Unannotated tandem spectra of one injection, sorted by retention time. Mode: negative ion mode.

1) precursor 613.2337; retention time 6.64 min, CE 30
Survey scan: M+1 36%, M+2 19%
116.9283 (100)
100.9327 (92)
435.1890 (88)
387.1630 (68)
156.9600 (45)
224.9513 (39)
298.9859 (32)
577.2125 (30)
361.1465 (30)
277.2171 (28)

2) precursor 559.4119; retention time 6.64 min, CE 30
277.2176 (100)
253.0930 (11)

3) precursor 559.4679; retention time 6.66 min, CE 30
277.2175 (100)
253.0930 (10)

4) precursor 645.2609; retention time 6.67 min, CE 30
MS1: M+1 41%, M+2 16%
130.9439 (100)
100.9331 (94)

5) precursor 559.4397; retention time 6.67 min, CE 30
277.2176 (100)
253.0932 (11)

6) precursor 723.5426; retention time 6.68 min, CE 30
397.1357 (100)
279.2335 (49)
415.1469 (37)
235.0829 (12)
179.0556 (5)

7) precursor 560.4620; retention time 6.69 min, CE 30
278.2210 (100)
277.2176 (62)
253.0931 (13)
254.0962 (5)

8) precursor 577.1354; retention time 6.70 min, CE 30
225.0076 (100)
164.9861 (26)
299.0444 (25)
577.1437 (13)
277.2178 (12)
206.9973 (11)
152.9861 (11)
243.0186 (10)
148.9911 (7)
125.0239 (7)

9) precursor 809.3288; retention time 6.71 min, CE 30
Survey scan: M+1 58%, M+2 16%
130.9438 (100)
100.9333 (46)
577.2643 (5)

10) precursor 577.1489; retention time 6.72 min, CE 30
225.0075 (100)
164.9861 (23)
299.0446 (22)
277.2176 (13)
152.9862 (12)
206.9969 (11)
243.0182 (10)
148.9911 (7)
125.0241 (7)
182.9966 (5)

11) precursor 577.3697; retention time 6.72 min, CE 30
225.0075 (100)
164.9860 (25)
299.0444 (24)
277.2178 (14)
152.9859 (13)
206.9968 (11)
243.0178 (10)
125.0241 (8)
148.9912 (8)
182.9968 (6)

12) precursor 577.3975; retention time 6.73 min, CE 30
225.0075 (100)
164.9860 (24)
299.0446 (23)
277.2180 (13)
152.9860 (12)
243.0179 (10)
206.9969 (10)
148.9911 (8)
125.0241 (7)
182.9969 (5)

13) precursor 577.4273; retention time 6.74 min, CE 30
225.0077 (100)
164.9861 (24)
299.0444 (22)
277.2171 (14)
152.9861 (12)
206.9967 (11)
243.0183 (10)
148.9911 (8)
125.0242 (7)
182.9968 (6)

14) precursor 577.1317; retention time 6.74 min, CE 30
225.0075 (100)
164.9861 (25)
299.0445 (22)
277.2175 (14)
152.9862 (12)
206.9972 (11)
243.0182 (10)
577.1332 (9)
125.0243 (7)
148.9911 (7)

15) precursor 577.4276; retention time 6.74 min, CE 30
225.0076 (100)
164.9859 (26)
299.0446 (22)
277.2177 (13)
152.9860 (12)
206.9969 (11)
243.0177 (10)
148.9913 (9)
125.0239 (7)
182.9968 (6)

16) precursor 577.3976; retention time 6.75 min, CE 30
225.0075 (100)
164.9861 (26)
299.0446 (23)
277.2174 (14)
152.9862 (13)
206.9968 (11)
243.0184 (10)
148.9910 (7)
125.0238 (7)
182.9968 (5)

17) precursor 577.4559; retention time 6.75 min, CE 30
225.0075 (100)
164.9860 (25)
299.0442 (22)
277.2175 (12)
152.9860 (12)
206.9966 (12)
243.0180 (10)
577.4500 (9)
148.9909 (9)
125.0240 (7)

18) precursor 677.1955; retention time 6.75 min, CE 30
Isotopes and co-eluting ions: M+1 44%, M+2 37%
677.1962 (100)
116.9289 (95)
225.0067 (90)
279.2331 (85)
220.9229 (52)
156.9601 (50)
152.9860 (41)
577.2144 (39)
397.1369 (37)
575.2600 (34)

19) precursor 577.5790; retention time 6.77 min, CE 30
225.0074 (100)
164.9861 (26)
299.0448 (23)
152.9863 (14)
277.2175 (11)
243.0177 (10)
206.9974 (10)
148.9914 (9)
125.0239 (7)
134.9755 (5)

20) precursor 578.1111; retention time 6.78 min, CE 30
225.0076 (100)
226.0108 (35)
164.9864 (28)
299.0443 (20)
152.9859 (13)
300.0479 (13)
206.9969 (12)
278.2212 (10)
243.0181 (10)
148.9911 (8)

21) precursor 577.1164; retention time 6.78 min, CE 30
225.0075 (100)
164.9861 (24)
299.0445 (23)
277.2175 (13)
152.9862 (11)
206.9969 (10)
243.0180 (10)
148.9908 (7)
125.0240 (7)
182.9967 (5)

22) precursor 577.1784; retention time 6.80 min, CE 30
225.0075 (100)
164.9861 (24)
299.0444 (22)
277.2173 (14)
152.9861 (12)
206.9970 (11)
243.0177 (10)
148.9911 (8)
125.0242 (7)
182.9969 (6)

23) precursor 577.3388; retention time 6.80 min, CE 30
225.0076 (100)
164.9859 (26)
299.0448 (21)
152.9860 (12)
277.2174 (11)
206.9969 (11)
243.0179 (10)
148.9910 (9)
182.9965 (6)
125.0240 (6)

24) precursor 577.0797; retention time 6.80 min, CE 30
225.0075 (100)
164.9861 (24)
299.0448 (23)
277.2173 (13)
152.9860 (12)
206.9967 (11)
243.0180 (10)
125.0239 (7)
148.9910 (7)
182.9967 (5)

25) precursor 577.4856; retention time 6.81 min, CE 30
225.0076 (100)
164.9861 (26)
299.0444 (23)
277.2178 (13)
206.9970 (12)
152.9860 (12)
243.0181 (9)
148.9911 (9)
125.0240 (7)
182.9969 (6)

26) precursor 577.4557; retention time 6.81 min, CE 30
225.0075 (100)
164.9862 (25)
299.0446 (22)
152.9862 (14)
277.2176 (13)
206.9968 (11)
243.0183 (10)
148.9912 (9)
125.0239 (8)
577.4564 (8)

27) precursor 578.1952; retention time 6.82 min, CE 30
225.0076 (100)
226.0105 (35)
164.9862 (27)
299.0447 (19)
152.9862 (14)
278.2213 (12)
243.0179 (12)
206.9969 (11)
300.0475 (10)
148.9909 (9)

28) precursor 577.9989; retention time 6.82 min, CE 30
225.0076 (100)
226.0103 (32)
164.9861 (25)
299.0444 (19)
152.9859 (13)
300.0475 (12)
206.9968 (11)
278.2207 (10)
243.0182 (9)
125.0241 (7)

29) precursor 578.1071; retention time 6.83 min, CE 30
225.0075 (100)
226.0106 (30)
164.9858 (23)
299.0447 (19)
152.9860 (12)
278.2211 (12)
300.0470 (11)
243.0180 (11)
206.9973 (11)
148.9917 (9)

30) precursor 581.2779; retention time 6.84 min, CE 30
581.2758 (100)
227.0043 (8)
302.0451 (4)

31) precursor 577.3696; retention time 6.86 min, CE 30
225.0076 (100)
164.9861 (26)
299.0444 (23)
277.2176 (12)
152.9862 (12)
206.9968 (10)
243.0187 (8)
148.9910 (7)
125.0243 (7)
182.9969 (5)

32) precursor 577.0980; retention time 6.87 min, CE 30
225.0075 (100)
164.9861 (26)
299.0446 (25)
277.2175 (12)
152.9860 (11)
206.9969 (11)
148.9913 (9)
125.0241 (8)
243.0183 (7)
134.9758 (4)

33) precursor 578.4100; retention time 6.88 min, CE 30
225.0074 (100)
164.9860 (29)
226.0106 (27)
299.0439 (20)
578.4148 (16)
152.9864 (12)
206.9970 (12)
300.0480 (12)
278.2207 (11)
148.9909 (9)

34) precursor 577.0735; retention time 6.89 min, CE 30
225.0076 (100)
164.9861 (27)
299.0446 (26)
152.9861 (12)
206.9968 (12)
277.2177 (11)
148.9914 (8)
125.0240 (7)
134.9755 (5)
243.0177 (4)

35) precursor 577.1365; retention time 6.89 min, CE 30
225.0076 (100)
164.9862 (27)
299.0447 (24)
152.9862 (12)
277.2177 (11)
577.1325 (11)
206.9971 (9)
148.9909 (9)
125.0240 (7)
134.9753 (4)

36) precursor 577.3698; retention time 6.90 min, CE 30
225.0076 (100)
164.9863 (30)
299.0444 (25)
152.9858 (12)
206.9971 (11)
277.2176 (11)
148.9913 (8)
125.0240 (7)
577.3699 (4)
134.9755 (4)

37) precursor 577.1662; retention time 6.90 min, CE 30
225.0077 (100)
164.9861 (29)
299.0447 (24)
152.9860 (12)
277.2173 (10)
577.1729 (10)
206.9970 (9)
125.0239 (8)
148.9910 (8)
134.9753 (5)

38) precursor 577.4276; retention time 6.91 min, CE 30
225.0076 (100)
164.9861 (29)
299.0443 (27)
152.9861 (12)
206.9967 (11)
277.2175 (10)
148.9911 (10)
125.0241 (8)
577.4266 (5)
134.9755 (5)

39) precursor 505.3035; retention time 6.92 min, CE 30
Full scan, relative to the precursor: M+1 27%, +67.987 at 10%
255.2332 (100)
505.3024 (19)
280.2358 (13)
113.0241 (12)
249.0619 (9)
205.0728 (8)
267.0741 (7)

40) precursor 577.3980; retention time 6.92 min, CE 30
225.0075 (100)
164.9861 (29)
299.0446 (26)
152.9861 (11)
277.2175 (11)
206.9974 (11)
148.9912 (10)
125.0239 (7)
134.9759 (5)

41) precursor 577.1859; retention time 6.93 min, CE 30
225.0074 (100)
299.0446 (27)
164.9861 (26)
206.9970 (11)
277.2175 (11)
152.9860 (11)
148.9913 (9)
125.0241 (7)
134.9753 (5)

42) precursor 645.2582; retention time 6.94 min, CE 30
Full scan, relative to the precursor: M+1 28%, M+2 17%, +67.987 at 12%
577.2703 (100)

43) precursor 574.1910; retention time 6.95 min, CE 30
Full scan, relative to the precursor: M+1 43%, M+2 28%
483.1494 (100)
163.8969 (54)
538.1640 (51)
206.9173 (50)
465.1366 (41)
236.9253 (39)
116.9276 (33)
400.2312 (26)

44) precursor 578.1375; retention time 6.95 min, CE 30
225.0074 (100)
164.9863 (32)
226.0108 (28)
299.0450 (22)
152.9855 (14)
300.0482 (13)
278.2208 (10)
148.9913 (9)
125.0239 (7)
206.9971 (7)

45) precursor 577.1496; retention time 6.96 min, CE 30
225.0074 (100)
164.9859 (29)
299.0446 (29)
577.1573 (14)
277.2177 (11)
206.9969 (10)
152.9861 (10)
148.9911 (9)
125.0244 (7)
134.9754 (4)

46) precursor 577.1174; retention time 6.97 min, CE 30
225.0076 (100)
164.9861 (28)
299.0446 (24)
577.1201 (11)
152.9861 (10)
206.9968 (10)
277.2175 (8)
125.0242 (8)
148.9913 (7)
134.9753 (4)

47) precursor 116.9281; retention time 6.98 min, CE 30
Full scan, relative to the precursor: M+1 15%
100.9265 (100)

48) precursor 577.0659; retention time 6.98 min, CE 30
225.0076 (100)
299.0447 (28)
164.9860 (27)
152.9860 (10)
206.9967 (10)
277.2172 (9)
148.9913 (7)
125.0238 (7)
134.9757 (5)

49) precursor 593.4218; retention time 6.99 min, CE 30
277.2177 (100)
152.9957 (52)
241.0122 (51)
315.0494 (26)
413.2100 (10)

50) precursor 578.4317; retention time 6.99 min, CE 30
225.0076 (100)
226.0103 (35)
164.9857 (35)
299.0443 (24)
300.0486 (16)
152.9857 (14)
148.9914 (14)
278.2209 (11)
578.4303 (11)
206.9975 (9)

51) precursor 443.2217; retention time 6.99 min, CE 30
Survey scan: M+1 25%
275.2027 (100)

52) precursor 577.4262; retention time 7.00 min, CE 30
225.0074 (100)
164.9860 (32)
299.0446 (28)
277.2174 (12)
152.9861 (11)
206.9961 (10)
148.9913 (9)
125.0240 (8)
134.9757 (5)
122.9759 (4)

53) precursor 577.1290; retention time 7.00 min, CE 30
225.0076 (100)
164.9863 (29)
299.0445 (29)
152.9859 (12)
206.9965 (12)
277.2179 (10)
148.9909 (9)
125.0240 (9)

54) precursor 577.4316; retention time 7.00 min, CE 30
225.0077 (100)
164.9861 (30)
299.0444 (23)
277.2177 (12)
152.9859 (11)
206.9967 (11)
125.0239 (8)
148.9911 (7)
225.0992 (5)
134.9749 (4)

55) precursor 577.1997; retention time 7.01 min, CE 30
225.0076 (100)
164.9862 (31)
299.0444 (27)
152.9861 (12)
206.9965 (11)
277.2176 (10)
148.9913 (8)
125.0242 (8)
577.2006 (6)
134.9755 (5)

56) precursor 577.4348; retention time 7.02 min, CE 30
225.0076 (100)
164.9860 (30)
299.0449 (27)
577.4396 (17)
152.9859 (15)
277.2182 (14)
206.9968 (12)
148.9912 (10)
125.0241 (8)
134.9754 (5)

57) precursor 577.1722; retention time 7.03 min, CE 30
225.0078 (100)
299.0443 (27)
164.9865 (27)
152.9861 (11)
277.2178 (10)
206.9971 (10)
125.0242 (9)
148.9912 (7)

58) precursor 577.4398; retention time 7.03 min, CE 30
225.0076 (100)
164.9865 (33)
299.0445 (24)
152.9860 (14)
577.4456 (11)
277.2176 (10)
206.9974 (10)
577.4315 (9)
148.9911 (8)
125.0244 (7)

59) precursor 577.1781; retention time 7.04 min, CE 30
225.0076 (100)
164.9865 (28)
299.0449 (23)
206.9972 (12)
277.2172 (11)
152.9859 (10)
148.9911 (8)
125.0243 (7)
577.1800 (6)
134.9756 (5)

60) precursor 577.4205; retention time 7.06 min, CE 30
225.0075 (100)
577.4246 (44)
164.9861 (34)
299.0443 (29)
206.9970 (11)
148.9911 (10)
152.9860 (10)
277.2175 (9)
134.9754 (7)
125.0237 (6)

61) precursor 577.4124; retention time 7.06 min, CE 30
225.0075 (100)
164.9864 (28)
299.0443 (26)
577.4135 (22)
152.9866 (14)
206.9958 (13)
277.2180 (9)
125.0245 (7)
148.9912 (6)
225.1002 (5)

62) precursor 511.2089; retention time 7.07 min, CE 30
275.2007 (100)

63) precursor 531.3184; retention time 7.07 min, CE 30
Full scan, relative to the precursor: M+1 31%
281.2491 (100)
178.8845 (36)
531.3203 (21)

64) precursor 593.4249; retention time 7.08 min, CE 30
277.2173 (100)
152.9954 (49)
241.0122 (47)
315.0495 (27)
413.2116 (10)

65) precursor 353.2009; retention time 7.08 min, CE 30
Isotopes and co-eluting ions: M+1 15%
353.2012 (100)
161.7824 (6)

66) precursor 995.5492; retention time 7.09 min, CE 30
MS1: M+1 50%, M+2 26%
905.5035 (100)
905.5211 (94)
187.1338 (78)
735.3795 (58)
533.2948 (29)
274.2009 (11)

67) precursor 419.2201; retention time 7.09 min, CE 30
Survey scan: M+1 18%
251.2016 (100)
152.9954 (13)

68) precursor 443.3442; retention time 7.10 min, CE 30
275.2017 (100)
231.2122 (24)
185.0218 (14)
177.1642 (10)
167.0104 (10)
110.9857 (9)
152.9964 (4)

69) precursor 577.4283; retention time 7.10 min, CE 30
225.0075 (100)
164.9861 (30)
299.0446 (19)
206.9969 (13)
577.4305 (10)
277.2184 (9)
409.2950 (8)
152.9867 (7)
125.0236 (7)
148.9908 (6)

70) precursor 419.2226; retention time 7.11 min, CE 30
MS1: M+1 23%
251.2024 (100)

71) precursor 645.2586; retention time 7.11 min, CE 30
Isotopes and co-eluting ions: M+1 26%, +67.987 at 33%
577.2700 (100)
299.0508 (5)
577.7408 (4)

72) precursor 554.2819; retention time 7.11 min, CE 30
279.2328 (100)
504.3089 (21)
225.0067 (15)
226.0092 (13)

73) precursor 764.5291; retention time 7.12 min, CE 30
563.6536 (100)
565.6542 (45)

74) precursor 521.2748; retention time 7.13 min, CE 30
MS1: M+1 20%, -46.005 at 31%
152.9953 (100)
434.2428 (9)
153.9990 (7)
171.0052 (6)

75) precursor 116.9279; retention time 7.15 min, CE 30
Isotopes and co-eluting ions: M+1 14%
100.9257 (100)

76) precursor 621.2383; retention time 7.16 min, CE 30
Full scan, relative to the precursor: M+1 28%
501.2291 (100)
518.2341 (69)
486.2098 (43)

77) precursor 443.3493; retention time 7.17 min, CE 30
275.2021 (100)
185.0219 (28)
231.2124 (21)
167.0111 (19)
110.9843 (10)
203.1796 (6)

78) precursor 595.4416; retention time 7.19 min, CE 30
152.9956 (100)
279.2329 (99)
241.0120 (41)
315.0490 (40)
223.0014 (20)

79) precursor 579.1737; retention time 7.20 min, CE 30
225.0076 (100)
164.9861 (23)
299.0455 (21)
279.2328 (15)
152.9862 (12)
243.0180 (11)
206.9970 (11)
148.9913 (9)
579.1672 (6)
125.0242 (6)

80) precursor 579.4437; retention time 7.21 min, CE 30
225.0077 (100)
579.4389 (38)
164.9864 (25)
299.0450 (24)
279.2327 (17)
206.9972 (15)
152.9865 (11)
243.0182 (11)
134.9759 (6)
148.9916 (5)

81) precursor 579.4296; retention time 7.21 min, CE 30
225.0077 (100)
164.9857 (27)
299.0440 (20)
579.4302 (17)
279.2332 (15)
152.9857 (11)
206.9971 (10)
243.0182 (8)
125.0241 (8)
148.9910 (7)

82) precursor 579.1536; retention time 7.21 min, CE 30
225.0074 (100)
299.0450 (24)
164.9860 (23)
279.2328 (14)
206.9971 (11)
243.0180 (10)
148.9908 (8)
152.9858 (8)
182.9966 (6)
125.0240 (6)

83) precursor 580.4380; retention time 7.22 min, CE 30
225.0073 (100)
226.0110 (26)
299.0430 (22)
164.9859 (21)
152.9862 (17)
243.0185 (12)
280.2356 (11)
125.0242 (10)
300.0484 (10)
580.4294 (9)

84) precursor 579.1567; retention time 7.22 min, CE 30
225.0074 (100)
299.0447 (24)
164.9858 (21)
279.2328 (15)
206.9971 (13)
579.1525 (9)
152.9856 (9)
243.0181 (9)
148.9911 (8)
125.0240 (7)

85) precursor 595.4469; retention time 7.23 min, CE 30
152.9956 (100)
279.2333 (99)
315.0493 (42)
241.0120 (40)
223.0014 (19)
171.0066 (5)

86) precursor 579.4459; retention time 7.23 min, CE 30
225.0076 (100)
164.9863 (24)
299.0448 (23)
279.2335 (15)
243.0181 (13)
206.9963 (13)
152.9863 (12)
125.0247 (9)
579.4467 (9)
148.9906 (8)

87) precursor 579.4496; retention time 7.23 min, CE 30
225.0077 (100)
164.9858 (25)
299.0444 (22)
279.2338 (15)
152.9860 (12)
206.9968 (11)
243.0188 (9)
148.9910 (9)
125.0236 (8)
579.4474 (7)

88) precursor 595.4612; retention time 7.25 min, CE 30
279.2332 (100)
152.9955 (98)
241.0120 (39)
315.0491 (35)
223.0010 (18)

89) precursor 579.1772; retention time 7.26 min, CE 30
225.0074 (100)
164.9861 (24)
299.0446 (22)
279.2327 (15)
152.9858 (12)
206.9966 (11)
243.0192 (9)
148.9909 (6)
125.0239 (5)

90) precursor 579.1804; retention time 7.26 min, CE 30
225.0074 (100)
164.9860 (23)
299.0448 (21)
279.2334 (14)
152.9865 (12)
206.9969 (11)
243.0181 (9)
125.0244 (8)
148.9906 (6)
122.9758 (5)

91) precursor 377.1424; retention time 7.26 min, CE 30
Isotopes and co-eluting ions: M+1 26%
116.9283 (100)
100.9324 (10)

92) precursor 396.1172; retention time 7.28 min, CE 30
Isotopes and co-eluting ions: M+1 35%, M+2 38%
118.8994 (100)
103.9104 (28)
119.9079 (18)

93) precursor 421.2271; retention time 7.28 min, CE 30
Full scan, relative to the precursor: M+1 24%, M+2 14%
185.0235 (100)

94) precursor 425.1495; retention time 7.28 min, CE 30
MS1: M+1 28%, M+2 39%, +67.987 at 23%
102.9352 (100)
289.1469 (92)
365.2473 (84)
217.0534 (66)
205.0530 (58)
277.2199 (54)
266.0782 (33)

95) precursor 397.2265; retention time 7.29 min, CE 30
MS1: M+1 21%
397.2265 (100)
118.9001 (10)
136.9025 (6)

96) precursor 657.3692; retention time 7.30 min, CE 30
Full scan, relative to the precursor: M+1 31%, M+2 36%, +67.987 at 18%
277.2166 (100)
335.1515 (38)
289.1465 (23)
291.1591 (7)

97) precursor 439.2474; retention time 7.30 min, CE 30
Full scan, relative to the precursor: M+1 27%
271.2302 (100)

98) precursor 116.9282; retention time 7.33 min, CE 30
100.9262 (100)

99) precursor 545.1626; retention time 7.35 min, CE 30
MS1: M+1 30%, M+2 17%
477.2835 (100)
164.9042 (75)
193.9073 (71)
178.8847 (62)
194.9156 (40)
267.9444 (27)
266.9370 (21)
171.0048 (21)
545.1630 (21)
250.9411 (20)

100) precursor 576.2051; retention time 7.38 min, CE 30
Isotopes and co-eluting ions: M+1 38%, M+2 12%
485.1630 (100)
467.1536 (82)
402.2438 (74)
468.1610 (73)
236.9272 (68)
576.2073 (63)
116.9288 (42)
540.1859 (42)
164.9052 (38)
205.9308 (36)

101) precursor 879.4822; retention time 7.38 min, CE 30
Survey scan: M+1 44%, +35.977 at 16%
433.2373 (100)
152.9956 (39)
445.2360 (21)
277.2172 (10)

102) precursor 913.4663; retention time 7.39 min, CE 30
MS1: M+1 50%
445.2377 (100)
277.2171 (63)
913.4627 (44)

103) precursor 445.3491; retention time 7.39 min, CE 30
277.2177 (100)

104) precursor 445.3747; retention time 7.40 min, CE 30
277.2177 (100)

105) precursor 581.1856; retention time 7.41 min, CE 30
277.2179 (100)
227.0058 (29)
236.9265 (27)
445.2385 (25)
225.0077 (24)
581.1837 (17)
166.9836 (13)
226.0113 (13)
188.9048 (12)
179.8910 (11)

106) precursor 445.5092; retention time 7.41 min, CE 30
277.2176 (100)

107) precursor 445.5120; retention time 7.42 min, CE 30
277.2176 (100)

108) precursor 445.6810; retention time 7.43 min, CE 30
277.2177 (100)
278.2208 (97)
185.0223 (6)
278.3243 (4)

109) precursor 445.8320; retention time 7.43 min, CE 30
278.2209 (100)
277.2173 (22)

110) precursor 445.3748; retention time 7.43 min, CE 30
277.2177 (100)

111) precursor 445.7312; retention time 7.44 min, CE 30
278.2208 (100)
277.2175 (44)
278.3236 (5)

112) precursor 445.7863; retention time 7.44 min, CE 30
278.2209 (100)
277.2175 (27)
185.0221 (4)

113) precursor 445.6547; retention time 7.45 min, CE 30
277.2177 (100)
278.2210 (36)
277.3204 (6)

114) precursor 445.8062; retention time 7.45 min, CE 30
278.2209 (100)
277.2177 (24)

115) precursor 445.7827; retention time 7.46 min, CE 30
278.2210 (100)
277.2177 (25)
278.3267 (4)

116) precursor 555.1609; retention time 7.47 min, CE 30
225.0076 (100)
164.9861 (26)
299.0446 (23)
255.2335 (16)
152.9865 (13)
243.0179 (11)
206.9971 (10)
125.0241 (7)
148.9911 (7)
225.0999 (6)

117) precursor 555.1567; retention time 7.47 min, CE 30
225.0076 (100)
164.9863 (24)
299.0444 (23)
555.1540 (15)
255.2328 (15)
152.9858 (13)
206.9967 (11)
243.0173 (9)
148.9904 (7)
125.0241 (6)

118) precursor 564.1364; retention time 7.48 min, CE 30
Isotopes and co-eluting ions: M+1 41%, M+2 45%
193.9076 (100)
528.1602 (50)
163.8958 (23)
177.9146 (21)
194.9138 (18)
250.9408 (16)
249.9348 (13)
219.9261 (11)
235.9157 (10)
439.1386 (9)

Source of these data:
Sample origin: Ipomoea batatas
Mass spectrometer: Shimadzu LCMS-9030
Preparation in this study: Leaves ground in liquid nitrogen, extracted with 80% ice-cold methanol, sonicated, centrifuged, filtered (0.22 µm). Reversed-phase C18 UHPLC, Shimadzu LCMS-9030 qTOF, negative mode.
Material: leaves
Strain: Bellevue
Method: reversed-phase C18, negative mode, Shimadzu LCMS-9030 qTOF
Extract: 80% methanol
Dataset: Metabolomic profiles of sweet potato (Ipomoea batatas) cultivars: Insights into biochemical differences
